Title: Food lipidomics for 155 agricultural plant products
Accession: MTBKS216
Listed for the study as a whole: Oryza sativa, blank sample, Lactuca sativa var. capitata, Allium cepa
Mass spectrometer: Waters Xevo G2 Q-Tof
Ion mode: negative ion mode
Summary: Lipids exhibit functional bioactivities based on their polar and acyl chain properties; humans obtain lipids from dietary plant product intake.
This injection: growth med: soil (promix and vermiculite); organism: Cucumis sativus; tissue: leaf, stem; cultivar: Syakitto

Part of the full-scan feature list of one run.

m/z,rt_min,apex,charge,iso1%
160.8442,1.29,3.3e2,-,-
142.8849,1.29,2.8e2,-,-
145.0473,1.29,2.6e2,-,-
158.9762,1.30,5.1e2,-,-
671.4618,1.30,2.8e2,-,-
445.2422,1.30,2.2e2,-,-
311.1664,1.31,7.8e2,-,-
134.0392,1.31,3.3e2,-,-
259.8212,1.31,2.2e2,-,-
563.3287,1.31,2.2e2,-,-
123.0563,1.32,3.0e2,-,-
125.8737,1.32,2.1e2,-,-
311.1680,1.32,2.9e2,-,-
144.8850,1.32,2.0e2,-,-
261.8952,1.33,6.4e2,-,-
324.7138,1.33,3.6e2,-,-
199.8057,1.34,5.3e2,-,-
259.8172,1.34,4.1e2,-,-
243.9037,1.34,2.3e2,-,-
669.4596,1.34,5.4e2,-,-
445.2335,1.34,3.5e2,-,-
721.3673,1.34,2.9e2,-,-
162.8459,1.35,2.4e2,-,-
257.8213,1.35,6.5e2,-,-
303.9427,1.36,2.2e2,-,-
197.8082,1.36,7.8e2,-,-
475.2620,1.36,3.9e2,-,-
107.0244,1.36,2.3e2,-,-
322.7108,1.36,3.2e2,-,-
137.0092,1.36,2.3e2,-,-
299.8698,1.37,2.5e2,-,-
261.8901,1.37,3.7e2,-,-
263.8876,1.37,3.3e2,-,-
130.0449,1.38,2.5e2,-,-
669.4504,1.38,2.2e2,-,-
223.8393,1.39,3.1e2,-,-
225.7995,1.39,2.0e2,-,-
693.4586,1.40,2.3e2,-,-
206.9700,1.40,3.2e2,-,-
187.8632,1.40,2.3e2,-,-
180.8415,1.41,7.6e2,-,-
671.4789,1.41,2.3e2,-,-
227.7977,1.41,2.3e2,-,-
562.3205,1.42,6.1e2,1,39
160.8412,1.42,5.7e2,-,-
144.8818,1.42,2.2e2,-,-
257.8226,1.42,5.0e2,-,-
259.8175,1.42,3.3e2,-,-
299.8675,1.42,2.3e2,-,-
148.0531,1.43,2.6e2,-,-
669.4647,1.43,3.3e2,-,-
136.0505,1.43,2.1e2,-,-
220.8488,1.44,2.6e2,-,-
322.7235,1.44,5.1e2,-,-
158.9746,1.44,4.3e2,-,-
144.9212,1.44,3.5e2,-,-
687.2286,1.45,3.4e2,-,-
257.8249,1.45,5.7e2,-,-
199.8018,1.46,5.7e2,-,-
187.8643,1.46,2.9e2,-,-
142.8845,1.47,2.4e2,-,-
255.8253,1.47,6.8e2,-,-
299.8692,1.48,5.2e2,-,-
121.0374,1.48,2.4e2,-,-
255.8219,1.48,6.4e2,-,-
297.8750,1.48,3.9e2,-,-
259.8167,1.48,2.4e2,-,-
671.4785,1.49,2.4e2,-,-
339.9182,1.49,2.3e2,-,-
693.4562,1.50,3.1e2,-,-
474.2628,1.50,3.0e2,-,-
297.8679,1.50,2.8e2,-,-
199.8072,1.50,5.9e2,-,-
299.8651,1.50,2.5e2,-,-
576.3009,1.51,5.2e2,-,-
299.0039,1.51,3.7e2,-,-
691.4236,1.51,2.7e2,-,-
123.0562,1.51,2.0e2,-,-
144.9221,1.51,4.1e2,-,-
223.8394,1.51,2.3e2,-,-
187.8640,1.51,2.0e2,-,-
560.3145,1.52,6.2e2,-,-
301.8694,1.52,2.3e2,-,-
162.8405,1.53,3.7e2,-,-
137.0112,1.53,2.7e2,-,-
107.0264,1.53,2.6e2,-,-
303.9425,1.53,2.2e2,-,-
322.7116,1.53,4.3e2,-,-
106.0424,1.53,3.0e2,-,-
299.8705,1.54,5.6e2,-,-
549.2847,1.54,5.0e2,1,29
576.3120,1.54,3.2e2,1,55
324.7095,1.54,2.6e2,-,-
255.8253,1.55,7.4e2,-,-
513.3055,1.55,5.3e2,-,-
160.8440,1.55,3.3e2,-,-
263.8919,1.56,4.1e2,-,-
561.3039,1.56,3.9e2,-,-
638.1808,1.56,3.6e2,-,-
669.4583,1.56,4.4e2,-,-
158.9717,1.56,4.2e2,-,-
160.8390,1.57,3.0e2,-,-
123.0583,1.57,3.3e2,-,-
109.0407,1.58,6.5e2,-,-
325.1812,1.58,3.6e2,-,-
124.0526,1.58,2.3e2,-,-
121.0415,1.58,2.6e2,-,-
549.2764,1.58,2.5e2,-,-
141.8690,1.58,2.1e2,-,-
257.8181,1.59,6.6e2,-,-
261.8966,1.59,3.3e2,-,-
576.3081,1.59,2.6e2,-,-
299.2046,1.60,2.9e2,-,-
199.8057,1.60,4.3e2,-,-
695.4706,1.61,2.4e2,-,-
180.8433,1.61,7.6e2,-,-
263.8917,1.61,3.8e2,-,-
257.8229,1.62,5.7e2,-,-
109.0389,1.62,4.2e2,-,-
320.7261,1.62,3.0e2,-,-
148.0541,1.62,2.0e2,-,-
322.7206,1.62,2.8e2,-,-
565.3486,1.62,2.0e2,-,-
160.0497,1.63,2.0e2,-,-
297.8749,1.63,4.0e2,-,-
261.8927,1.63,3.9e2,-,-
144.8833,1.63,2.8e2,-,-
158.9748,1.64,6.6e2,-,-
136.0531,1.64,2.0e2,-,-
134.8965,1.64,2.4e2,-,-
123.0549,1.65,2.7e2,-,-
121.0388,1.65,2.1e2,-,-
257.8164,1.65,6.5e2,-,-
144.9226,1.65,4.0e2,-,-
297.8649,1.65,3.3e2,-,-
513.3104,1.65,2.4e2,-,-
672.4709,1.65,2.4e2,-,-
322.7096,1.66,4.2e2,-,-
187.8613,1.66,2.4e2,-,-
137.0102,1.66,2.3e2,-,-
158.9787,1.66,6.8e2,-,-
142.8765,1.66,4.3e2,-,-
106.0412,1.67,2.1e2,-,-
134.9000,1.68,2.1e2,-,-
322.7243,1.68,2.4e2,-,-
121.0395,1.69,2.8e2,-,-
187.8633,1.69,2.5e2,-,-
160.8429,1.69,2.5e2,-,-
695.4743,1.70,2.5e2,-,-
180.8425,1.70,7.4e2,-,-
263.8906,1.70,2.7e2,-,-
257.8228,1.71,5.6e2,-,-
324.7150,1.71,2.6e2,-,-
142.8821,1.71,2.3e2,-,-
322.7120,1.71,3.5e2,-,-
671.4806,1.71,2.2e2,-,-
691.4414,1.72,3.0e2,-,-
259.8204,1.72,2.7e2,-,-
299.8725,1.73,2.3e2,-,-
144.8827,1.74,2.9e2,-,-
107.0265,1.74,2.3e2,-,-
148.0502,1.74,2.2e2,-,-
144.9240,1.75,2.8e2,-,-
116.9280,1.75,2.4e2,-,-
476.2854,1.75,3.0e2,-,-
199.8102,1.76,4.1e2,-,-
243.9002,1.76,3.3e2,-,-
261.8917,1.76,6.7e2,-,-
257.8225,1.76,4.8e2,-,-
255.8214,1.77,7.5e2,-,-
263.8902,1.78,2.3e2,-,-
162.8397,1.78,2.1e2,-,-
341.9179,1.78,4.1e2,-,-
299.8658,1.79,3.4e2,-,-
160.8423,1.79,2.9e2,-,-
134.8949,1.79,2.7e2,-,-
259.8157,1.79,2.5e2,-,-
320.7203,1.79,3.8e2,-,-
322.7177,1.79,3.5e2,-,-
263.7742,1.79,2.4e2,-,-
159.9782,1.81,2.4e2,-,-
124.0529,1.81,2.0e2,-,-
255.8262,1.81,7.0e2,-,-
146.9649,1.81,2.0e2,-,-
339.2003,1.81,5.6e2,-,-
101.9362,1.81,2.9e2,-,-
837.5048,1.82,2.9e2,-,-
189.8601,1.82,2.2e2,-,-
180.8400,1.83,7.4e2,-,-
597.3014,1.83,4.1e2,-,-
320.7148,1.83,3.4e2,-,-
611.3327,1.85,2.5e2,-,-
646.1253,1.86,3.7e2,-,-
160.8426,1.87,3.3e2,-,-
263.8941,1.87,2.3e2,-,-
786.4501,1.87,2.5e2,-,-
210.9536,1.87,2.2e2,-,-
257.8200,1.88,7.7e2,-,-
767.4202,1.88,3.9e2,-,-
869.4788,1.88,2.6e2,-,-
